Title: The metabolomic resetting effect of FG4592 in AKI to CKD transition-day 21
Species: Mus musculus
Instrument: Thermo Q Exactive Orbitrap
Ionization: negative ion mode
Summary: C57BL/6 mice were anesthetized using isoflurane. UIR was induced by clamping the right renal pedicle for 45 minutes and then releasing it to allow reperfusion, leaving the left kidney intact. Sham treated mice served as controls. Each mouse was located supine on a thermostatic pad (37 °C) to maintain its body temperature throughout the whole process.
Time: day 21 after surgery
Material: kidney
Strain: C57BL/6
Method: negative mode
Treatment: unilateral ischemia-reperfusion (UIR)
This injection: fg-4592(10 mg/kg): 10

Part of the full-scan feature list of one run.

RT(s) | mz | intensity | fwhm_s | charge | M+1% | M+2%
465 | 116.070 | 4.6e5 | 5 | - | - | -
465 | 374.222 | 1.1e5 | 3 | 1 | 19 | 38
465 | 195.066 | 2.4e4 | 12 | - | - | -
466 | 186.113 | 1.8e5 | 5 | 1 | 9 | -
466 | 208.917 | 8.7e4 | 3 | - | - | -
466 | 210.915 | 8.6e4 | 4 | - | - | -
466 | 183.004 | 5.9e4 | 6 | - | - | -
466 | 148.039 | 5.5e4 | 3 | - | - | -
466 | 245.835 | 2.9e4 | 2 | - | - | -
466 | 212.912 | 2.9e4 | 3 | - | - | -
466 | 247.832 | 2.7e4 | 2 | - | - | -
467 | 137.023 | 2.8e5 | 19 | - | - | -
467 | 254.140 | 1.1e5 | 4 | 1 | 17 | -
467 | 87.007 | 4.3e5 | 26 | - | - | -
467 | 118.050 | 2.0e5 | 28 | - | - | -
467 | 148.006 | 6.6e4 | 18 | - | - | -
467 | 385.188 | 2.6e4 | 4 | - | - | -
468 | 149.993 | 6.0e5 | 8 | - | - | -
468 | 116.070 | 5.0e5 | 5 | - | - | -
468 | 213.879 | 6.3e4 | 112 | - | - | -
468 | 198.113 | 4.0e4 | 10 | - | - | -
468 | 243.124 | 2.9e4 | 21 | - | - | -
468 | 273.089 | 2.5e4 | 7 | - | - | -
469 | 214.144 | 3.9e4 | 11 | - | - | -
470 | 277.066 | 3.0e4 | 3 | - | - | -
471 | 279.081 | 1.3e5 | 5 | 1 | 19 | -
471 | 134.046 | 4.5e5 | 9 | - | - | -
471 | 417.120 | 7.9e4 | 5 | 1 | 24 | -
471 | 196.061 | 3.3e4 | 6 | - | - | -
471 | 308.126 | 2.4e4 | 3 | - | - | -
472 | 192.102 | 2.6e4 | 10 | - | - | -
472 | 137.023 | 2.7e5 | 5 | - | - | -
472 | 150.041 | 2.4e4 | 7 | - | - | -
473 | 371.967 | 4.6e5 | 3 | 1 | 8 | 99
473 | 358.971 | 3.2e5 | 3 | 1 | 8 | -
473 | 375.961 | 1.4e5 | 3 | - | - | -
473 | 350.939 | 1.1e5 | 3 | - | - | -
473 | 212.979 | 2.7e4 | 7 | - | - | -
473 | 153.066 | 2.5e4 | 12 | - | - | -
474 | 304.133 | 2.9e4 | 3 | - | - | -
